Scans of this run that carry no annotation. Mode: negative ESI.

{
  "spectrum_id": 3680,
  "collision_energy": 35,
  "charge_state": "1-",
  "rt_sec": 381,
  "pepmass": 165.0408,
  "m_z": [59.014,59.967,74.991,91.022,92.026,93.001,93.035,121.029,149.009,165.041],
  "h": [0.088,0.056,0.971,0.310,0.119,0.596,0.049,0.210,1.000,0.143]
}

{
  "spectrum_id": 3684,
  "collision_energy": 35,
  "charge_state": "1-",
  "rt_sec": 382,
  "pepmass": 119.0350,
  "m_z": [59.014],
  "h": [1.000]
}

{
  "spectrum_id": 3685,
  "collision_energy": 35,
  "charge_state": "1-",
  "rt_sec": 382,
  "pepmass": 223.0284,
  "m_z": [59.014,61.988,74.991,93.001,100.933,123.902,125.900,149.009,206.997,223.028],
  "h": [0.378,0.090,1.000,0.594,0.383,0.102,0.091,0.436,0.090,0.776]
}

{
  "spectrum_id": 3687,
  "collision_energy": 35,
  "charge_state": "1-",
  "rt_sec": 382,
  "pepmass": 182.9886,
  "m_z": [68.996,112.985],
  "h": [1.000,0.358]
}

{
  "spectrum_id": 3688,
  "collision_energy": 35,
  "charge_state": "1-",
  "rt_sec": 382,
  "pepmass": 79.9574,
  "m_z": [44.220,50.728,52.178,53.028,62.989,71.942,79.957],
  "h": [0.062,0.112,0.060,0.073,0.081,0.065,1.000]
}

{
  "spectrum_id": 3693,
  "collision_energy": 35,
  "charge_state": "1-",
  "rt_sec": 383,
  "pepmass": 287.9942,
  "m_z": [59.014,143.952],
  "h": [1.000,0.041]
}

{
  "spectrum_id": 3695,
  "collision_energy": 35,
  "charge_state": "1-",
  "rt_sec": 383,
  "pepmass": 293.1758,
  "m_z": [71.014,96.960,136.089,192.115,193.159,220.146,221.154,236.105,249.185,293.176],
  "h": [0.170,0.132,0.434,0.275,0.572,0.531,1.000,0.537,0.098,0.100]
}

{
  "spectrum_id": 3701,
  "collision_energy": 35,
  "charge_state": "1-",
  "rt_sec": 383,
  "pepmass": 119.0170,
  "m_z": [59.014],
  "h": [1.000]
}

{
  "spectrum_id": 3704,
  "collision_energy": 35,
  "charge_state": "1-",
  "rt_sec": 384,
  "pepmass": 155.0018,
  "m_z": [59.014],
  "h": [1.000]
}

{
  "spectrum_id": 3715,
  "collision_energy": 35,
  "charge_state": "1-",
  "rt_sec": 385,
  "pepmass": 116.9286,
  "m_z": [99.926,116.928],
  "h": [1.000,0.525]
}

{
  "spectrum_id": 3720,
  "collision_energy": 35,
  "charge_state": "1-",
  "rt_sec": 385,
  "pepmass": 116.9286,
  "m_z": [59.014,100.926],
  "h": [0.125,1.000]
}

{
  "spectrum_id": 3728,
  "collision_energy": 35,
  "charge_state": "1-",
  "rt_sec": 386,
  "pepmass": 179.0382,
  "m_z": [59.014,92.026],
  "h": [1.000,0.050]
}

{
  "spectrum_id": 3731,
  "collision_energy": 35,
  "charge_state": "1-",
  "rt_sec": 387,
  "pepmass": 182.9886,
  "m_z": [68.995,112.985],
  "h": [1.000,0.350]
}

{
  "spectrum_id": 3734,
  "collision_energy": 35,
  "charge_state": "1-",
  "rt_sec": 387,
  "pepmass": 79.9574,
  "m_z": [42.126,50.727,54.074,61.263,64.245,79.957],
  "h": [0.073,0.130,0.068,0.081,0.069,1.000]
}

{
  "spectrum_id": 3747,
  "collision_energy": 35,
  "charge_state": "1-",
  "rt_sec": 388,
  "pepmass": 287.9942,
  "m_z": [59.014],
  "h": [1.000]
}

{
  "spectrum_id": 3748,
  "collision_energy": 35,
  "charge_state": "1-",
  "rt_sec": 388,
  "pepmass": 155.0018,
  "m_z": [59.014],
  "h": [1.000]
}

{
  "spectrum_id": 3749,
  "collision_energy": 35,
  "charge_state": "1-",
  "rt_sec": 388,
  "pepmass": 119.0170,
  "m_z": [59.014],
  "h": [1.000]
}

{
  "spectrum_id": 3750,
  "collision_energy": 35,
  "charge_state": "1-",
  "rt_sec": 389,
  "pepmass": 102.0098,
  "m_z": [41.998,59.014],
  "h": [1.000,0.060]
}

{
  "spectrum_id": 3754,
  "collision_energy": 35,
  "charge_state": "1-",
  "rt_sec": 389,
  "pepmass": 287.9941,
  "m_z": [59.014,60.017],
  "h": [1.000,0.116]
}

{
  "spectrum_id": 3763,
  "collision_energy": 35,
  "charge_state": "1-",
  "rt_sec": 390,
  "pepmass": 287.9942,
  "m_z": [59.014,60.017,61.018,61.988],
  "h": [1.000,0.074,0.086,0.054]
}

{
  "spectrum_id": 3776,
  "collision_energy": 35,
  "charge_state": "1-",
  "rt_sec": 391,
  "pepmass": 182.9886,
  "m_z": [68.996,112.985],
  "h": [1.000,0.363]
}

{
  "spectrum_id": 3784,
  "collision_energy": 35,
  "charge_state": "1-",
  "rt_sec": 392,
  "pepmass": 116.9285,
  "m_z": [59.014,100.926],
  "h": [0.116,1.000]
}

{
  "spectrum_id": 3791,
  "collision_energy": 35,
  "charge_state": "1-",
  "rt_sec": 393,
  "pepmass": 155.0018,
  "m_z": [59.014],
  "h": [1.000]
}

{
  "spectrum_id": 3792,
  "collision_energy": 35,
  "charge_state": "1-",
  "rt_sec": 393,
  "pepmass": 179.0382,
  "m_z": [59.014,92.026],
  "h": [1.000,0.047]
}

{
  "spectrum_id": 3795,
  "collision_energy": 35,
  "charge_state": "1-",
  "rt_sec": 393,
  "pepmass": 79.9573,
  "m_z": [45.533,51.401,54.649,58.649,59.243,63.686,69.840,79.957],
  "h": [0.066,0.074,0.073,0.069,0.073,0.064,0.074,1.000]
}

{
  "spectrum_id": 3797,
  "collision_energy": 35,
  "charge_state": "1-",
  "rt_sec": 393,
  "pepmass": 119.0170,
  "m_z": [59.014],
  "h": [1.000]
}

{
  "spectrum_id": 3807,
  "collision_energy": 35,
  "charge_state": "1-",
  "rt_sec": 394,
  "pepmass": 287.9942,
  "m_z": [59.014,143.952],
  "h": [1.000,0.042]
}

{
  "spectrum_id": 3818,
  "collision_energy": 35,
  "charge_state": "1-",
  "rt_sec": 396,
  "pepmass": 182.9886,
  "m_z": [68.995,112.985],
  "h": [1.000,0.361]
}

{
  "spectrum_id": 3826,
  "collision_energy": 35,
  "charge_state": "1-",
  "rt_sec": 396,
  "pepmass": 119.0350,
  "m_z": [59.014],
  "h": [1.000]
}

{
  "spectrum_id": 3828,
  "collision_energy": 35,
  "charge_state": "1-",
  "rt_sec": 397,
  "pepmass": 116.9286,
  "m_z": [59.014,99.925,116.928],
  "h": [0.046,1.000,0.538]
}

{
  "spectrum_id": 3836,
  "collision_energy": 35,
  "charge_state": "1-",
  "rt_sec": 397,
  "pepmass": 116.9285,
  "m_z": [59.014,100.926],
  "h": [0.134,1.000]
}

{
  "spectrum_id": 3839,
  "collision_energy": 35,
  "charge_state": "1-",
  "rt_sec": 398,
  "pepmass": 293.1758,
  "m_z": [71.014,96.960,136.089,192.115,193.159,220.146,221.154,236.105,249.186,293.176],
  "h": [0.144,0.136,0.405,0.255,0.517,0.500,1.000,0.513,0.102,0.094]
}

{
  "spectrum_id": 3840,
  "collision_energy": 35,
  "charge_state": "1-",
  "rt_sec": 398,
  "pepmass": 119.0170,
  "m_z": [59.014],
  "h": [1.000]
}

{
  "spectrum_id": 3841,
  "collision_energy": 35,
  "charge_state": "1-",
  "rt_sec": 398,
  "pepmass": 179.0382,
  "m_z": [59.014,92.026],
  "h": [1.000,0.040]
}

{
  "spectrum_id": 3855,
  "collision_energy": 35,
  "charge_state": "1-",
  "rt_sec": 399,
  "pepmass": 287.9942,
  "m_z": [59.014],
  "h": [1.000]
}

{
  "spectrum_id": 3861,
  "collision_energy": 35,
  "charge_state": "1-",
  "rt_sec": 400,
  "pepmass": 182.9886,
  "m_z": [68.995,112.985],
  "h": [1.000,0.350]
}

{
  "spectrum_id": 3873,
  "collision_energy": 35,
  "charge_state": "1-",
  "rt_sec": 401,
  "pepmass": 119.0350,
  "m_z": [59.014],
  "h": [1.000]
}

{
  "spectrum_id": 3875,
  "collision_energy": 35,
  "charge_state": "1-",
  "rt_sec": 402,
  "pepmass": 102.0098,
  "m_z": [41.998,59.014],
  "h": [1.000,0.065]
}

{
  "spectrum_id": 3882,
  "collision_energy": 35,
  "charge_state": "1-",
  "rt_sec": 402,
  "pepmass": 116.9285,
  "m_z": [59.014,99.926,116.928],
  "h": [0.043,1.000,0.562]
}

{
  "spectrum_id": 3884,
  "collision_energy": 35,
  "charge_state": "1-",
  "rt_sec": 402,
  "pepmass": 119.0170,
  "m_z": [59.014],
  "h": [1.000]
}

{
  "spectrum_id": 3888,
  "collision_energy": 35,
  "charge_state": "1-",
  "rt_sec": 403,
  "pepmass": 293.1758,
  "m_z": [71.014,96.960,136.089,192.115,193.160,220.147,221.154,236.105,249.186,293.176],
  "h": [0.166,0.122,0.419,0.276,0.528,0.539,1.000,0.499,0.104,0.115]
}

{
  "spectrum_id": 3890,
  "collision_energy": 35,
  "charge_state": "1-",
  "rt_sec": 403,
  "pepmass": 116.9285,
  "m_z": [59.014,100.926],
  "h": [0.117,1.000]
}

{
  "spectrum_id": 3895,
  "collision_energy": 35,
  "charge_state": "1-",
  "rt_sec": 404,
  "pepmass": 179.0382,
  "m_z": [59.014],
  "h": [1.000]
}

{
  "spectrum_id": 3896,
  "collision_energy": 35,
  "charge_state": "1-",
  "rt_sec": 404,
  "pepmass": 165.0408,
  "m_z": [41.998,59.967,74.990,91.022,92.026,93.001,93.034,121.029,149.009,165.040],
  "h": [0.059,0.052,1.000,0.299,0.084,0.482,0.121,0.246,0.982,0.142]
}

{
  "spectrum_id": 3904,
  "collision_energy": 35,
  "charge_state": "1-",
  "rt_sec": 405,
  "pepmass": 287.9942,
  "m_z": [59.014],
  "h": [1.000]
}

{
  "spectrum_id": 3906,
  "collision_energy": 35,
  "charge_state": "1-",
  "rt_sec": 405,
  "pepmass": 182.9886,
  "m_z": [68.996,112.985],
  "h": [1.000,0.354]
}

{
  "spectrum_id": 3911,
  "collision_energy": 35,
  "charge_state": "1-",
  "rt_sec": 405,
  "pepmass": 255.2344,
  "m_z": [57.034,59.014,61.988,77.074,96.960,154.947,196.954,210.262,238.906,255.233],
  "h": [0.019,0.042,0.023,0.012,0.014,0.022,0.023,0.012,0.012,1.000]
}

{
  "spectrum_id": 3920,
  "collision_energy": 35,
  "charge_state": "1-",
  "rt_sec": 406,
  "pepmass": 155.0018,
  "m_z": [59.014],
  "h": [1.000]
}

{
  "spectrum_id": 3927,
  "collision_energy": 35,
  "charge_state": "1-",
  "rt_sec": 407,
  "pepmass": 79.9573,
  "m_z": [41.500,46.054,50.727,55.950,58.255,61.824,63.603,66.053,77.089,79.957],
  "h": [0.090,0.088,0.158,0.098,0.099,0.098,0.093,0.102,0.091,1.000]
}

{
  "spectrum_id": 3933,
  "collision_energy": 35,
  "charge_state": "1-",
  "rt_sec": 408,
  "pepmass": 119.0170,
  "m_z": [59.014],
  "h": [1.000]
}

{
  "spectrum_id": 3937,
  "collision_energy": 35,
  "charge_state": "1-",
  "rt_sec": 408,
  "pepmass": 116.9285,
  "m_z": [59.014,99.926,116.928],
  "h": [0.052,1.000,0.542]
}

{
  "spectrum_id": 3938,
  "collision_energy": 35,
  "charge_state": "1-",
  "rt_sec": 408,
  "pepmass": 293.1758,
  "m_z": [71.014,96.960,136.089,192.115,193.159,220.146,221.154,236.105,249.186,293.176],
  "h": [0.175,0.133,0.418,0.258,0.526,0.501,1.000,0.521,0.096,0.125]
}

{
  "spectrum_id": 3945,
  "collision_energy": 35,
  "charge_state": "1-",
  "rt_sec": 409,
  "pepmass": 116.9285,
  "m_z": [59.014,100.926],
  "h": [0.140,1.000]
}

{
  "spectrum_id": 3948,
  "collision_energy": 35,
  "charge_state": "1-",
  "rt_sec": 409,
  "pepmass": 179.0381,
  "m_z": [59.014],
  "h": [1.000]
}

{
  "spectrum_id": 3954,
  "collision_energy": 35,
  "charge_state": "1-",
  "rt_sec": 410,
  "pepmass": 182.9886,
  "m_z": [68.996,112.985],
  "h": [1.000,0.338]
}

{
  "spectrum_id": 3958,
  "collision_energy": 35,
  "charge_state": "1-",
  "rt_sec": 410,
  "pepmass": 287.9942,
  "m_z": [59.014],
  "h": [1.000]
}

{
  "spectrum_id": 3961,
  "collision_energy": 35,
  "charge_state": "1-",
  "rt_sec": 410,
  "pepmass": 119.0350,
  "m_z": [59.014],
  "h": [1.000]
}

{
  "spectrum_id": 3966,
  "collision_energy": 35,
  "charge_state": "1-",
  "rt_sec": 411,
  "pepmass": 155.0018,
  "m_z": [59.014],
  "h": [1.000]
}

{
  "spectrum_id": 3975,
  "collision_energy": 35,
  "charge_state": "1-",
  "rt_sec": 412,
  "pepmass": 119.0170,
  "m_z": [59.014],
  "h": [1.000]
}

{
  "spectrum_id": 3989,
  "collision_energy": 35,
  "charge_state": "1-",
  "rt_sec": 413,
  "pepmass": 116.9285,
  "m_z": [59.014,71.014,99.926,116.928],
  "h": [0.051,0.040,1.000,0.538]
}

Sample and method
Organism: Homo sapiens
Acquired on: Thermo Orbitrap Fusion Lumos Tribrid
Preparation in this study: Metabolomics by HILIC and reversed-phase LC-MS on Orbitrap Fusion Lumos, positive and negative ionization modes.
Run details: method: HILIC negative mode; health: leukemia, short-term responder to CD19 CAR T therapy; material: CAR-T cells; treatment: untreated control; outcome: Short term responders
Study: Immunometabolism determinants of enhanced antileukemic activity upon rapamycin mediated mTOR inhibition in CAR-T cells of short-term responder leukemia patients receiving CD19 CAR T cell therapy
